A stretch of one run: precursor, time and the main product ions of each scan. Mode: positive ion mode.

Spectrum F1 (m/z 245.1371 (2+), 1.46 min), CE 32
x=227.1031 y=999
x=116.0708 y=667
x=72.0809 y=285
x=84.0445 y=259
x=129.1024 y=236
x=213.6216 y=170
x=209.0925 y=134
x=355.1622 y=131
x=181.0967 y=115
x=70.0652 y=102
x=240.1341 y=93
x=84.0807 y=74
x=222.1226 y=59
x=134.0446 y=53
x=104.1071 y=49
x=272.1255 y=41
x=102.0554 y=33
x=372.1880 y=32

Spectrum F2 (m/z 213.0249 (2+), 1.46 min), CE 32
x=126.0169 y=999
x=135.0223 y=860
x=95.0130 y=208
x=110.0716 y=198
x=113.9987 y=145
x=117.0112 y=135
x=104.9930 y=109
x=196.0597 y=92
x=126.5175 y=87
x=135.5226 y=69
x=230.9816 y=62
x=159.0469 y=61
x=156.0777 y=54
x=177.0578 y=50
x=195.0132 y=45
x=174.9725 y=45
x=95.9881 y=41
x=171.0765 y=39

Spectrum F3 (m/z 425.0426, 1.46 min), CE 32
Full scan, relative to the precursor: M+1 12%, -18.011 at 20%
x=251.0262 y=999
x=233.0153 y=379
x=269.0373 y=255
x=215.0060 y=83
x=176.9893 y=81
x=407.0344 y=60
x=158.9784 y=52
x=194.9992 y=30
x=262.1280 y=30
x=110.0716 y=18
x=233.0697 y=14
x=84.0804 y=13
x=244.1185 y=12

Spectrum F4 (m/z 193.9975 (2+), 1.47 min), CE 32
x=115.9945 y=999
x=124.9999 y=786
x=139.0026 y=424
x=230.9824 y=258
x=212.9709 y=247
x=148.9994 y=215
x=111.0079 y=160
x=135.0443 y=155
x=186.9916 y=151
x=157.0138 y=149
x=106.9883 y=126
x=168.9816 y=115
x=89.0072 y=102
x=175.9861 y=98
x=158.0073 y=88
x=184.9920 y=86
x=140.9867 y=59
x=161.9890 y=57

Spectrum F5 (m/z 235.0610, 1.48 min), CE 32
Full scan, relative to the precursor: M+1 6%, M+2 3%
x=235.0608 y=999
x=217.0500 y=34

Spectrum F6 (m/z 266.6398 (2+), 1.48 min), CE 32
x=72.0809 y=999
x=433.2033 y=483
x=239.1504 y=309
x=84.0443 y=196
x=102.0551 y=186
x=415.1935 y=141
x=70.0652 y=115
x=130.0501 y=114
x=55.0545 y=108
x=256.1781 y=105
x=112.0876 y=95
x=148.0600 y=92
x=259.0933 y=91
x=434.2064 y=82
x=248.9877 y=81
x=157.1088 y=75
x=241.0808 y=74
x=416.1818 y=73

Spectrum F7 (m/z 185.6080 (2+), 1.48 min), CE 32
x=156.0770 y=999
x=74.0602 y=359
x=110.0714 y=356
x=56.0498 y=245
x=84.0446 y=166
x=269.1611 y=147
x=251.1512 y=94
x=58.0654 y=92
x=249.1340 y=86
x=126.0550 y=80
x=86.0964 y=71
x=157.0804 y=59
x=166.0615 y=55
x=223.1579 y=36
x=295.1389 y=36
x=270.1644 y=24
x=178.1339 y=20
x=234.1258 y=18

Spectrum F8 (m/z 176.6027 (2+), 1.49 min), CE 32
x=159.0473 y=999
x=135.0110 y=405
x=156.0769 y=365
x=78.9846 y=243
x=96.9952 y=221
x=110.0714 y=208
x=56.0498 y=141
x=84.0443 y=75
x=58.0652 y=68
x=131.0164 y=60
x=249.1368 y=51
x=114.9840 y=39
x=117.0004 y=36
x=133.0318 y=33
x=147.0470 y=32
x=269.1638 y=30
x=130.9792 y=28
x=105.0003 y=26

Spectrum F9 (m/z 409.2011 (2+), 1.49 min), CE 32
x=409.2012 y=999
x=110.0714 y=821
x=129.1024 y=661
x=319.0610 y=498
x=75.0554 y=403
x=136.0759 y=343
x=319.1433 y=317
x=186.0876 y=313
x=84.0808 y=304
x=169.0611 y=297
x=504.2175 y=234
x=318.6629 y=181
x=304.6669 y=180
x=129.0679 y=171
x=632.3140 y=165
x=400.6914 y=149
x=182.0816 y=132
x=141.0663 y=131

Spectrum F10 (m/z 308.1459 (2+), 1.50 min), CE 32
x=70.0652 y=999
x=116.0706 y=613
x=87.0553 y=558
x=386.2152 y=516
x=501.2367 y=284
x=88.0392 y=266
x=185.0555 y=239
x=70.0293 y=186
x=442.1666 y=166
x=441.1794 y=129
x=278.6270 y=128
x=511.2248 y=96
x=112.0871 y=95
x=226.1299 y=90
x=168.0308 y=87
x=99.0075 y=85
x=483.1985 y=84
x=150.0184 y=77

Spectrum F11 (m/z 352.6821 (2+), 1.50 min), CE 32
x=130.0502 y=999
x=147.0767 y=929
x=84.0444 y=778
x=343.6769 y=578
x=136.0756 y=491
x=129.1028 y=456
x=84.0809 y=362
x=101.0713 y=362
x=72.0810 y=347
x=344.1754 y=311
x=199.0713 y=264
x=102.0550 y=249
x=454.2316 y=243
x=60.0448 y=229
x=240.1358 y=222
x=355.1639 y=219
x=234.1095 y=203
x=290.1127 y=181

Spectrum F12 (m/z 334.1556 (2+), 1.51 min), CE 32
x=136.0759 y=999
x=129.1026 y=170
x=504.2411 y=142
x=119.0492 y=125
x=84.0447 y=118
x=84.0808 y=88
x=91.0543 y=80
x=261.1176 y=77
x=137.0795 y=59
x=110.0714 y=55
x=226.1229 y=54
x=169.0589 y=46
x=244.1295 y=46
x=171.0625 y=37
x=358.1691 y=35
x=147.0755 y=34
x=130.0504 y=31
x=151.0478 y=31

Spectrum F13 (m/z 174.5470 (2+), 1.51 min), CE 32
x=139.0027 y=999
x=136.0762 y=267
x=157.0124 y=262
x=70.0653 y=254
x=84.9599 y=248
x=116.0706 y=235
x=111.0079 y=235
x=129.0186 y=217
x=165.0074 y=207
x=100.9911 y=206
x=160.0128 y=168
x=161.0117 y=167
x=60.0560 y=164
x=146.9958 y=160
x=130.0996 y=105
x=158.0919 y=102
x=107.0497 y=101
x=203.0362 y=92

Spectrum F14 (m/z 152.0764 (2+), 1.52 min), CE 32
x=110.0352 y=999
x=154.0248 y=894
x=136.0143 y=616
x=120.0809 y=402
x=110.0714 y=332
x=156.0770 y=186
x=122.5577 y=96
x=103.0542 y=49
x=128.0460 y=46
x=124.0509 y=36
x=121.0845 y=27

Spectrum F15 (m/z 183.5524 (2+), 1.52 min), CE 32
x=136.0760 y=999
x=203.0335 y=384
x=152.0368 y=200
x=142.0187 y=199
x=137.0793 y=191
x=161.0418 y=190
x=183.5520 y=148
x=175.0404 y=140
x=107.0487 y=133
x=153.0450 y=128
x=165.1084 y=127
x=174.5471 y=111
x=69.0340 y=104
x=124.0074 y=98
x=119.0500 y=95
x=157.0293 y=89
x=166.0565 y=87
x=221.0465 y=67

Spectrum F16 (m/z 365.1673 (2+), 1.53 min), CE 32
x=70.0653 y=999
x=116.0707 y=639
x=87.0554 y=413
x=88.0395 y=234
x=348.1407 y=160
x=501.2430 y=147
x=347.0444 y=130
x=184.0726 y=122
x=98.0236 y=121
x=386.2180 y=114
x=227.0084 y=97
x=615.2689 y=94
x=70.0291 y=93
x=112.0872 y=85
x=339.6310 y=85
x=212.0650 y=82
x=196.0598 y=76
x=167.0451 y=69

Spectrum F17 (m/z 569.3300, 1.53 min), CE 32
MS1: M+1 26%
x=260.1964 y=999
x=147.0764 y=571
x=72.9276 y=547
x=80.1125 y=510

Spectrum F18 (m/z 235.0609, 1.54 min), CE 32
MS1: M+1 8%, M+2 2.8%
x=235.0609 y=999
x=217.0495 y=40
x=110.0707 y=9
x=217.0087 y=7

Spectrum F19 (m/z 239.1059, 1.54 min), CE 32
x=239.1042 y=999
x=195.0742 y=480
x=142.0477 y=291
x=131.1179 y=73
x=98.0214 y=67
x=144.9974 y=33
x=88.0754 y=22
x=152.0366 y=15
x=225.0465 y=14
x=221.0926 y=13
x=130.9820 y=12
x=138.0533 y=12
x=84.0809 y=11
x=112.0996 y=10
x=116.9666 y=8
x=196.0774 y=7
x=195.0423 y=7
x=100.0763 y=7

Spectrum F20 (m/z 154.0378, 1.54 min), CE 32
x=137.0172 y=999
x=111.0386 y=963
x=136.0142 y=495
x=110.0351 y=331
x=135.9456 y=30

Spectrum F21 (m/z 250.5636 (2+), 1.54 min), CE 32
x=85.0285 y=999
x=87.0329 y=473
x=86.0317 y=449
x=191.0809 y=429
x=186.0219 y=210
x=60.0811 y=183
x=103.0390 y=139
x=105.0432 y=115
x=190.0806 y=106
x=204.0325 y=91
x=147.0530 y=78
x=240.9872 y=63
x=104.0419 y=56
x=153.0408 y=49
x=84.0449 y=46
x=146.1065 y=43
x=232.0754 y=42
x=233.0242 y=42

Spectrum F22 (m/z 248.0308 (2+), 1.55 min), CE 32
x=85.0285 y=999
x=189.0759 y=201
x=103.0390 y=181
x=60.0810 y=135
x=145.0497 y=62
x=87.0442 y=57
x=144.1020 y=41
x=105.0547 y=19
x=62.0329 y=10

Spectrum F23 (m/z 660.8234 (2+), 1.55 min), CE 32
x=660.8242 y=999
x=129.1025 y=212
x=105.0661 y=166
x=216.0981 y=163
x=234.1086 y=84
x=147.0768 y=59
x=181.0613 y=57
x=186.1239 y=57
x=130.0502 y=51
x=199.0714 y=50
x=652.3162 y=45
x=651.8202 y=43
x=240.1363 y=39
x=419.2250 y=38
x=231.0979 y=37
x=217.0802 y=31
x=618.3221 y=30
x=587.7885 y=30

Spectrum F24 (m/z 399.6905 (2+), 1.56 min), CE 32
x=399.6907 y=999
x=110.0715 y=845
x=156.0771 y=572
x=390.6853 y=414
x=183.1130 y=177
x=391.1844 y=158
x=84.0446 y=130
x=102.0550 y=129
x=335.1705 y=127
x=201.1240 y=109
x=72.0809 y=105
x=112.0879 y=73
x=643.3035 y=72
x=514.2568 y=71
x=267.1066 y=68
x=241.1266 y=64
x=486.2680 y=63
x=367.6826 y=60

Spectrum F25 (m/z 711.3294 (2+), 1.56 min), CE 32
x=711.3325 y=999
x=110.0714 y=485
x=209.1399 y=242
x=237.1342 y=134
x=164.1185 y=120
x=1185.5248 y=81
x=770.3959 y=66
x=702.8233 y=55
x=702.3245 y=51
x=647.2854 y=47
x=518.3088 y=44
x=138.0660 y=34
x=253.0928 y=32
x=652.2684 y=32
x=352.1653 y=29
x=334.1539 y=29
x=390.2161 y=28
x=1070.5031 y=27

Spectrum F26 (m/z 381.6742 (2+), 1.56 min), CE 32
x=372.6692 y=999
x=136.0758 y=638
x=110.0713 y=396
x=247.1077 y=357
x=373.1708 y=337
x=84.0444 y=292
x=195.0876 y=266
x=102.0551 y=258
x=84.0808 y=172
x=129.1020 y=161
x=167.0923 y=158
x=276.1551 y=136
x=265.1189 y=134
x=470.2346 y=122
x=363.6651 y=107
x=148.0604 y=105
x=178.0607 y=98
x=202.0850 y=94

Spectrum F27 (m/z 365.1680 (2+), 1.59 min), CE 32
x=70.0652 y=999
x=116.0707 y=583
x=87.0554 y=411
x=88.0394 y=191
x=348.1406 y=157
x=501.2403 y=155
x=98.0239 y=128
x=615.2698 y=115
x=184.0711 y=100
x=386.2119 y=96
x=70.0290 y=95
x=339.6248 y=89
x=212.0633 y=86
x=581.2110 y=82
x=196.0594 y=79
x=112.0876 y=79
x=318.6227 y=72
x=291.1070 y=69

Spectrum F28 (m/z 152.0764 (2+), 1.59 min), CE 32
x=154.0251 y=999
x=110.0351 y=753
x=107.0492 y=244
x=152.0736 y=238
x=136.0145 y=212
x=128.0456 y=109
x=135.0439 y=97
x=105.9646 y=85
x=106.9637 y=84
x=104.9479 y=80
x=134.0602 y=58
x=97.0647 y=56
x=84.9596 y=56
x=110.0585 y=55
x=120.0526 y=50
x=110.0728 y=44
x=104.9628 y=43
x=153.9963 y=41

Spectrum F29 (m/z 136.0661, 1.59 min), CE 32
x=91.0543 y=999
x=119.0492 y=663
x=118.0647 y=49
x=109.0648 y=23
x=107.0491 y=21

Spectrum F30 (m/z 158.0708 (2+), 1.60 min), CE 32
x=135.0681 y=999
x=112.5572 y=242
x=135.5703 y=123
x=130.9817 y=108
x=70.0651 y=92
x=119.0726 y=88
x=126.5538 y=79
x=140.0049 y=70
x=144.9987 y=61
x=112.0760 y=54
x=116.9664 y=51
x=112.1125 y=49
x=134.0605 y=46
x=129.9866 y=46
x=112.0117 y=41
x=144.0024 y=35
x=151.0635 y=30
x=98.0598 y=24

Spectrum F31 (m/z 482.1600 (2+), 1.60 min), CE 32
x=391.6214 y=999
x=419.8571 y=712
x=392.1218 y=681
x=321.1073 y=604
x=152.0720 y=517
x=285.5848 y=428
x=320.6027 y=394
x=169.0947 y=352
x=319.8034 y=350
x=348.1048 y=347
x=286.0826 y=306
x=303.8113 y=301
x=395.1358 y=300
x=369.6272 y=297
x=383.1140 y=282
x=321.6072 y=269
x=463.8704 y=268
x=116.0708 y=260

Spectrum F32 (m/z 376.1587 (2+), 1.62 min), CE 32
x=376.1585 y=999
x=327.6326 y=147
x=367.6447 y=97
x=70.0653 y=96
x=116.0712 y=81
x=182.0815 y=70
x=386.2141 y=51
x=238.0386 y=45
x=165.0553 y=44
x=87.0552 y=40
x=729.3241 y=38
x=328.1334 y=36
x=318.6276 y=35
x=136.0760 y=32
x=632.2733 y=31
x=261.0995 y=31
x=195.0783 y=31
x=254.1268 y=31

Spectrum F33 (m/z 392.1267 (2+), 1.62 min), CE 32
x=392.1252 y=999
x=70.0653 y=486
x=87.0554 y=398
x=334.5945 y=393
x=383.6176 y=351
x=254.1256 y=342
x=286.0857 y=338
x=277.5752 y=322
x=116.0703 y=288
x=196.0604 y=263
x=326.0789 y=244
x=277.0779 y=227
x=308.0434 y=221
x=254.0143 y=214
x=152.0705 y=202
x=383.1237 y=197
x=149.0230 y=184
x=320.6008 y=180

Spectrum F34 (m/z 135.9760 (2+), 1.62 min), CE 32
x=91.0543 y=999
x=119.0492 y=821
x=118.0647 y=60
x=109.0648 y=29
x=107.0493 y=26
x=153.0128 y=13
x=108.0806 y=13
x=84.0123 y=11
x=57.4701 y=11
x=72.3647 y=10

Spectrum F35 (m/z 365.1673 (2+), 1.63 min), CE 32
x=70.0652 y=999
x=116.0707 y=646
x=87.0553 y=418
x=501.2458 y=203
x=88.0395 y=193
x=348.1429 y=168
x=386.2118 y=105
x=98.0242 y=103
x=184.0729 y=103
x=212.0662 y=102
x=615.2628 y=102
x=339.6288 y=102
x=70.0292 y=79
x=112.0875 y=77
x=598.2285 y=76
x=318.6219 y=76
x=614.2756 y=76
x=581.1989 y=75

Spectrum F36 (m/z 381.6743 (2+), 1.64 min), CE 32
x=372.6693 y=999
x=136.0758 y=664
x=110.0714 y=349
x=247.1080 y=339
x=373.1699 y=339
x=84.0444 y=284
x=195.0879 y=259
x=102.0552 y=240
x=167.0929 y=183
x=84.0808 y=175
x=129.1023 y=160
x=276.1566 y=154
x=265.1174 y=124
x=470.2382 y=107
x=178.0608 y=92
x=202.0859 y=90
x=148.0598 y=88
x=363.6651 y=83

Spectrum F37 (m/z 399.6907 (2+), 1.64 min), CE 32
x=399.6906 y=999
x=110.0715 y=808
x=156.0770 y=537
x=390.6849 y=453
x=183.1131 y=173
x=391.1845 y=137
x=102.0553 y=128
x=335.1700 y=123
x=84.0448 y=118
x=201.1239 y=98
x=72.0810 y=88
x=643.3036 y=73
x=112.0871 y=71
x=70.0651 y=70
x=367.6825 y=64
x=241.1280 y=61
x=115.0863 y=55
x=211.1079 y=52

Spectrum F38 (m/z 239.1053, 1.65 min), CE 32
x=239.1026 y=999
x=195.0742 y=603
x=142.0476 y=387
x=98.0213 y=80
x=131.1186 y=53
x=221.0898 y=14
x=100.0753 y=12
x=152.0378 y=12
x=88.0752 y=11
x=138.0530 y=10
x=112.0997 y=9
x=70.0651 y=8
x=124.0367 y=7
x=92.0467 y=6

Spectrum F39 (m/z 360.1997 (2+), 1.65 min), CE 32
x=84.0809 y=999
x=129.1024 y=663
x=360.2015 y=571
x=86.0966 y=424
x=351.6871 y=243
x=106.0501 y=165
x=244.1285 y=123
x=226.1175 y=109
x=373.1708 y=91
x=299.1683 y=79
x=315.1357 y=77
x=352.1900 y=73
x=293.6814 y=66
x=355.1628 y=64
x=285.1693 y=60
x=462.2535 y=56
x=198.1251 y=53
x=60.0449 y=52

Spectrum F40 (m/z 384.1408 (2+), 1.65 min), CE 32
x=384.1405 y=999
x=375.1351 y=695
x=254.1243 y=417
x=284.0667 y=322
x=375.6357 y=240
x=70.0652 y=189
x=269.0963 y=176
x=267.0384 y=161
x=326.6093 y=115
x=366.6219 y=110
x=335.6164 y=108
x=269.5911 y=97
x=195.0772 y=89
x=251.0339 y=80
x=268.0265 y=80
x=318.5982 y=75
x=310.0831 y=71
x=327.1070 y=63

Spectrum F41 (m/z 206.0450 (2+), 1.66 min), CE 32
x=84.0445 y=999
x=177.9566 y=419
x=191.9716 y=418
x=116.0532 y=300
x=145.9675 y=287
x=183.5331 y=272
x=211.0390 y=217
x=159.9473 y=205
x=203.0350 y=198
x=127.9563 y=193
x=192.5410 y=179
x=102.0552 y=139
x=193.0319 y=136
x=147.5428 y=125
x=283.0259 y=109
x=140.0023 y=107
x=188.0030 y=97
x=155.0815 y=96

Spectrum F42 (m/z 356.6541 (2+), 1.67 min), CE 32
x=70.0653 y=999
x=110.0714 y=667
x=116.0707 y=480
x=88.0393 y=268
x=87.0555 y=234
x=84.0445 y=121
x=352.1614 y=120
x=112.0871 y=109
x=84.0809 y=108
x=209.1407 y=102
x=227.0662 y=101
x=72.0809 y=99
x=181.0602 y=96
x=70.0289 y=91
x=598.2349 y=73
x=348.1419 y=72
x=102.0547 y=69
x=237.1371 y=68

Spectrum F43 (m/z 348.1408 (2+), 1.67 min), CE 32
x=70.0652 y=999
x=116.0709 y=417
x=136.0615 y=341
x=98.0237 y=129
x=291.1031 y=92
x=255.1095 y=87
x=70.0289 y=83
x=196.0601 y=81
x=112.0870 y=80
x=466.1732 y=69
x=87.0553 y=63
x=386.2116 y=62
x=581.1991 y=61
x=580.2152 y=60
x=88.0387 y=60
x=449.1428 y=60
x=563.1816 y=56
x=310.0650 y=56

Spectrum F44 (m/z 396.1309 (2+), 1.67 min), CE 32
x=379.0985 y=999
x=70.0651 y=978
x=169.0583 y=962
x=250.0499 y=937
x=378.6122 y=860
x=268.0610 y=738
x=378.1205 y=727
x=369.6059 y=593
x=267.0594 y=549
x=123.0524 y=537
x=387.1273 y=478
x=87.0551 y=444
x=351.0975 y=389
x=313.0806 y=381
x=369.1126 y=365
x=302.7991 y=340
x=129.1034 y=333
x=124.0564 y=332

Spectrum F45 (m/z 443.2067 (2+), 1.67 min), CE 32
x=443.2067 y=999
x=110.0715 y=837
x=434.2019 y=370
x=376.6869 y=186
x=390.6862 y=149
x=367.6803 y=118
x=434.7060 y=111
x=643.3072 y=107
x=183.1124 y=99
x=425.1990 y=90
x=378.6793 y=87
x=84.0446 y=80
x=102.0549 y=79
x=201.1237 y=74
x=70.0653 y=70
x=399.6897 y=67
x=377.1900 y=64
x=262.0922 y=63

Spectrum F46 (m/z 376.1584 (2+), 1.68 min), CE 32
x=376.1581 y=999
x=134.0270 y=160
x=327.6326 y=158
x=110.0715 y=86
x=116.0705 y=66
x=70.0651 y=56
x=367.6471 y=52
x=386.2151 y=44
x=729.3330 y=38
x=366.1013 y=31
x=195.0849 y=30
x=87.0551 y=27
x=328.1355 y=25
x=196.0607 y=23
x=250.0755 y=21
x=319.1212 y=21
x=368.1501 y=20
x=88.0215 y=20

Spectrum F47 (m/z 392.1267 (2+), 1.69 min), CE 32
x=392.1253 y=999
x=70.0652 y=612
x=87.0553 y=506
x=334.5966 y=466
x=277.5736 y=419
x=286.0868 y=391
x=196.0596 y=382
x=116.0706 y=358
x=254.1236 y=351
x=326.0785 y=284
x=383.6158 y=269
x=308.0426 y=229
x=383.1202 y=228
x=321.1004 y=221
x=277.0788 y=221
x=320.5947 y=209
x=149.0236 y=204
x=285.5824 y=198

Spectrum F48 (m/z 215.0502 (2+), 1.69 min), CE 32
x=72.0812 y=999
x=84.0442 y=850
x=84.0805 y=688
x=183.5335 y=612
x=192.5396 y=562
x=171.0970 y=450
x=84.9588 y=425
x=158.9766 y=332
x=127.1242 y=326
x=53.7511 y=282
x=196.9180 y=269
x=129.1391 y=265
x=187.0023 y=254
x=197.0104 y=231
x=208.0720 y=221
x=184.0346 y=205
x=70.0646 y=198
x=70.5796 y=194

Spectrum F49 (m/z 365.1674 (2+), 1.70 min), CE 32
x=70.0653 y=999
x=116.0710 y=738
x=87.0554 y=457
x=88.0393 y=185
x=348.1409 y=168
x=501.2376 y=167
x=615.2650 y=145
x=70.0290 y=142
x=98.0236 y=133
x=339.6288 y=124
x=386.2106 y=117
x=184.0722 y=117
x=212.0662 y=99
x=327.1339 y=88
x=196.0597 y=88
x=255.1104 y=87
x=598.2325 y=84
x=581.1993 y=81

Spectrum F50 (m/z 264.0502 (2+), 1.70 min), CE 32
x=150.9816 y=999
x=168.9922 y=933
x=133.0496 y=799
x=113.0347 y=594
x=85.0285 y=487
x=57.0339 y=466
x=115.0391 y=461
x=223.0026 y=444
x=281.0201 y=385
x=110.9753 y=322
x=211.0023 y=304
x=73.0286 y=298
x=198.0295 y=283
x=187.0033 y=262
x=253.0126 y=255
x=395.0488 y=220
x=55.0183 y=212
x=207.0343 y=194

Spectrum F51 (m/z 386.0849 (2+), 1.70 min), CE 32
x=264.0515 y=999
x=133.0498 y=703
x=395.0511 y=664
x=263.0088 y=593
x=113.0347 y=477
x=115.0391 y=317
x=208.0368 y=311
x=168.9921 y=305
x=198.0293 y=268
x=150.9818 y=258
x=85.0285 y=238
x=223.0025 y=237
x=57.0338 y=212
x=211.0023 y=195
x=207.0347 y=178
x=264.5522 y=174
x=281.0196 y=164
x=283.0241 y=145

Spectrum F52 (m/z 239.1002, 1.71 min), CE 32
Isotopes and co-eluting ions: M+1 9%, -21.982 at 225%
x=239.1024 y=999
x=195.0741 y=636
x=142.0476 y=403
x=144.9585 y=199
x=98.0210 y=86
x=70.0290 y=57
x=195.9692 y=53
x=126.9482 y=48
x=131.1174 y=47
x=184.9644 y=40
x=100.0756 y=24
x=142.0731 y=17
x=221.0899 y=15
x=225.0445 y=12
x=72.9369 y=12
x=84.0806 y=11
x=65.9350 y=9
x=56.0758 y=8

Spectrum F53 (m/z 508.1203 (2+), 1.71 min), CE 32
x=264.0506 y=999
x=395.0508 y=307
x=113.0347 y=284
x=133.0497 y=262
x=263.0088 y=217
x=264.5520 y=173
x=208.0366 y=123
x=198.0294 y=113
x=115.0391 y=110
x=223.0026 y=97
x=85.0285 y=80
x=168.9923 y=72
x=211.0031 y=68
x=281.0193 y=68
x=413.0622 y=64
x=207.0351 y=61
x=527.0916 y=60
x=283.0233 y=60

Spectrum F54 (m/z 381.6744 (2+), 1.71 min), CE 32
x=372.6690 y=999
x=136.0758 y=589
x=110.0714 y=327
x=247.1080 y=310
x=373.1690 y=282
x=84.0444 y=266
x=195.0879 y=211
x=102.0552 y=203
x=84.0808 y=141
x=276.1547 y=132
x=129.1026 y=126
x=167.0936 y=124
x=381.6801 y=116
x=265.1189 y=103
x=363.6628 y=98
x=148.0608 y=90
x=178.0613 y=90
x=202.0862 y=82

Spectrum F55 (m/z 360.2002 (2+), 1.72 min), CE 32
x=84.0808 y=999
x=129.1023 y=681
x=360.2000 y=588
x=86.0965 y=403
x=351.6865 y=242
x=106.0498 y=184
x=226.1187 y=118
x=244.1294 y=109
x=285.1685 y=99
x=352.1927 y=85
x=293.6821 y=79
x=373.1735 y=75
x=198.1225 y=63
x=355.1619 y=60
x=307.6792 y=54
x=60.0445 y=53
x=299.1678 y=47
x=85.0834 y=45

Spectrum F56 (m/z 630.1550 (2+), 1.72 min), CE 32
x=264.0504 y=999
x=386.0853 y=351
x=113.0346 y=263
x=395.0509 y=255
x=133.0495 y=220
x=263.0089 y=170
x=264.5510 y=139
x=386.5829 y=93
x=443.2071 y=86
x=198.0289 y=85
x=208.0358 y=85
x=320.0642 y=81
x=115.0389 y=77
x=527.0963 y=77
x=413.0608 y=74
x=223.0041 y=64
x=281.0191 y=63
x=211.0034 y=59

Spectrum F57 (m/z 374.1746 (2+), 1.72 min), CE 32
x=147.0765 y=999
x=130.0499 y=648
x=374.1754 y=611
x=136.0758 y=482
x=148.0797 y=378
x=84.0444 y=361
x=129.1024 y=348
x=195.0877 y=273
x=101.0710 y=239
x=102.0553 y=226
x=84.0808 y=224
x=365.6620 y=216
x=131.0538 y=212
x=110.0714 y=206
x=228.0690 y=156
x=310.1425 y=136
x=70.0291 y=124
x=365.1696 y=121

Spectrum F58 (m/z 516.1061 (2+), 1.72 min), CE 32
x=113.0345 y=999
x=278.9803 y=190
x=543.0674 y=152
x=317.0061 y=133
x=411.0236 y=133
x=238.9746 y=108
x=298.9945 y=67
x=226.9739 y=60
x=245.0759 y=56
x=268.9834 y=51
x=133.0496 y=42
x=487.2690 y=31
x=147.0774 y=28
x=240.9932 y=27
x=114.0383 y=26
x=544.0680 y=25
x=184.9663 y=25
x=250.9760 y=23

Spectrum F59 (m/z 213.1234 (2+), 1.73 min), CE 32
x=213.1236 y=999
x=70.0652 y=983
x=116.0708 y=402
x=110.0713 y=112
x=184.9649 y=60
x=202.9760 y=51
x=88.0753 y=42
x=196.0609 y=32
x=272.1717 y=27
x=114.0914 y=26
x=129.1385 y=20
x=156.0758 y=20
x=127.0883 y=19
x=171.0752 y=17
x=175.1179 y=16
x=195.0822 y=15
x=56.0496 y=15
x=167.1229 y=15

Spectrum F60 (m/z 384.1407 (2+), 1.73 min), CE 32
x=384.1415 y=999
x=375.1343 y=733
x=254.1243 y=465
x=284.0666 y=362
x=375.6346 y=290
x=269.0967 y=197
x=267.0381 y=193
x=70.0652 y=188
x=326.6076 y=153
x=366.6228 y=130
x=269.5906 y=102
x=195.0768 y=91
x=268.0264 y=90
x=310.0845 y=81
x=318.5961 y=79
x=335.6150 y=76
x=260.5823 y=73
x=309.5967 y=72

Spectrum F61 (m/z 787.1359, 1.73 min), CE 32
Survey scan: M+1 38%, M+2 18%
x=278.9810 y=999
x=238.9751 y=755
x=411.0236 y=704
x=317.0065 y=692
x=298.9954 y=405
x=543.0662 y=367
x=226.9753 y=349
x=268.9852 y=310
x=184.9645 y=244
x=240.9907 y=173
x=256.9849 y=144
x=244.9845 y=120
x=202.9758 y=117
x=70.0287 y=114
x=250.9759 y=107
x=262.9747 y=86
x=186.9705 y=70
x=253.9875 y=57

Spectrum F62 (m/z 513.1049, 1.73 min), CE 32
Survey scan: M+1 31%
x=257.0349 y=999
x=229.0383 y=695
x=285.0424 y=473
x=157.0077 y=473
x=269.0307 y=425
x=287.0448 y=345
x=215.0247 y=296
x=191.0246 y=255
x=227.0224 y=248
x=175.0189 y=230
x=199.0183 y=228
x=239.0247 y=222
x=259.0399 y=214
x=241.0331 y=199
x=371.0681 y=188
x=267.0496 y=159
x=401.0794 y=157
x=211.0215 y=151

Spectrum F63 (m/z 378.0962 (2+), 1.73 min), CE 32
x=113.0349 y=999
x=110.0714 y=784
x=132.1018 y=504
x=86.0965 y=497
x=133.0496 y=430
x=265.0412 y=336
x=247.0309 y=319
x=133.1059 y=305
x=256.0627 y=280
x=231.0962 y=270
x=203.1032 y=245
x=312.1693 y=235
x=225.0368 y=205
x=115.0397 y=204
x=85.0287 y=186
x=87.1002 y=181
x=72.0805 y=141
x=207.0262 y=135

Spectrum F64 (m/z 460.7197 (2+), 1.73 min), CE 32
x=216.0981 y=999
x=105.0659 y=949
x=129.1024 y=833
x=705.3425 y=615
x=240.1332 y=368
x=181.0621 y=341
x=147.0757 y=336
x=451.7172 y=323
x=443.2021 y=296
x=452.2108 y=267
x=130.0504 y=227
x=84.0810 y=223
x=84.0445 y=210
x=199.0724 y=183
x=475.2516 y=164
x=231.0977 y=151
x=604.2888 y=146
x=559.2668 y=139

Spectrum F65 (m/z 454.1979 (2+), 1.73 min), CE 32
x=454.1985 y=999
x=132.1020 y=833
x=86.0965 y=439
x=110.0715 y=120
x=177.0396 y=107
x=445.1928 y=102
x=401.6752 y=89
x=322.0305 y=80
x=389.6759 y=80
x=780.3653 y=55
x=885.4095 y=53
x=128.0317 y=52
x=265.0894 y=48
x=445.6818 y=41
x=183.1117 y=40
x=201.1222 y=38
x=129.1024 y=35
x=643.3031 y=34

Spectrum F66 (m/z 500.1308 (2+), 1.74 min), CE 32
x=113.0347 y=999
x=379.0752 y=563
x=256.0619 y=406
x=511.1149 y=261
x=133.0496 y=234
x=265.0404 y=215
x=247.0313 y=195
x=380.0746 y=138
x=225.0355 y=119
x=110.0718 y=107
x=115.0384 y=100
x=245.0756 y=97
x=397.0807 y=95
x=207.0228 y=87
x=256.5628 y=75
x=213.0356 y=60
x=285.0539 y=50
x=414.1304 y=47

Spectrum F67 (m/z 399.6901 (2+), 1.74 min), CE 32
x=110.0707 y=999
x=399.6906 y=961
x=286.1001 y=776
x=156.0771 y=486
x=390.6848 y=427
x=238.9743 y=325
x=183.1125 y=267
x=288.1028 y=251
x=72.0813 y=219
x=268.0882 y=217
x=84.0447 y=216
x=102.0549 y=193
x=225.9654 y=175
x=496.2577 y=170
x=113.0345 y=169
x=258.0953 y=165
x=56.5054 y=148
x=124.2755 y=142

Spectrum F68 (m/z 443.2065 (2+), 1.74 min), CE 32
x=110.0714 y=999
x=443.2070 y=972
x=434.2042 y=308
x=390.6863 y=165
x=376.6874 y=151
x=367.6860 y=137
x=183.1136 y=115
x=643.2964 y=110
x=102.0551 y=89
x=201.1231 y=87
x=425.1968 y=87
x=434.7014 y=80
x=381.6795 y=68
x=399.6942 y=68
x=72.0807 y=66
x=385.2170 y=66
x=615.3022 y=66
x=70.0649 y=62

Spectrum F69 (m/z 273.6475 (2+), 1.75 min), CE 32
x=129.1022 y=999
x=70.0288 y=828
x=258.1445 y=645
x=72.0809 y=577
x=84.0808 y=462
x=226.1179 y=434
x=431.2631 y=413
x=257.1581 y=305
x=145.0608 y=297
x=130.0867 y=281
x=240.1363 y=260
x=147.1134 y=260
x=157.0983 y=238
x=74.0239 y=233
x=275.1700 y=206
x=173.0565 y=190
x=84.0445 y=175
x=101.0715 y=159

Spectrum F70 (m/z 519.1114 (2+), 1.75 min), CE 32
x=267.0586 y=999
x=395.0506 y=467
x=527.0922 y=297
x=545.1115 y=177
x=519.1174 y=128
x=263.0088 y=125
x=268.0636 y=111
x=413.0623 y=105
x=223.0045 y=92
x=168.9927 y=82
x=301.0348 y=73
x=281.0199 y=71
x=407.0864 y=68
x=241.0146 y=66
x=187.0035 y=65
x=211.0040 y=58
x=110.9757 y=56
x=302.8036 y=51

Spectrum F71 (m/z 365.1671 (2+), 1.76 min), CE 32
x=243.5792 y=999
x=221.0683 y=701
x=70.0652 y=588
x=116.0705 y=380
x=87.0556 y=268
x=235.0666 y=168
x=113.0344 y=137
x=88.0394 y=123
x=501.2357 y=108
x=212.0660 y=106
x=348.1423 y=86
x=98.0237 y=81
x=386.2115 y=77
x=172.5601 y=76
x=339.6279 y=66
x=615.2593 y=61
x=167.0449 y=54
x=84.0445 y=54

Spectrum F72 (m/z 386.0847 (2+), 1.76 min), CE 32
x=264.0511 y=999
x=133.0498 y=608
x=395.0510 y=516
x=263.0094 y=456
x=113.0348 y=409
x=115.0391 y=270
x=208.0369 y=262
x=168.9922 y=227
x=198.0299 y=221
x=85.0284 y=202
x=223.0029 y=179
x=150.9818 y=177
x=264.5523 y=172
x=57.0338 y=166
x=281.0189 y=160
x=211.0042 y=145
x=207.0349 y=121
x=301.0349 y=118

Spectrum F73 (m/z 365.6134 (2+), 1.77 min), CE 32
x=243.5791 y=999
x=221.0684 y=700
x=70.0653 y=428
x=116.0708 y=274
x=235.0659 y=184
x=87.0554 y=182
x=113.0347 y=174
x=244.0795 y=171
x=88.0395 y=96
x=221.5707 y=93
x=192.0256 y=77
x=212.0655 y=74
x=84.0441 y=73
x=501.2425 y=72
x=172.5602 y=69
x=184.0704 y=58
x=98.0236 y=53
x=348.1369 y=53

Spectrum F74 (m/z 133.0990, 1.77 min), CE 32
x=87.1002 y=999
x=86.0966 y=241
x=70.0735 y=72
x=69.0699 y=30

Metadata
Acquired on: Thermo Q Exactive HF-X Orbitrap
Run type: pooled QC
Sample: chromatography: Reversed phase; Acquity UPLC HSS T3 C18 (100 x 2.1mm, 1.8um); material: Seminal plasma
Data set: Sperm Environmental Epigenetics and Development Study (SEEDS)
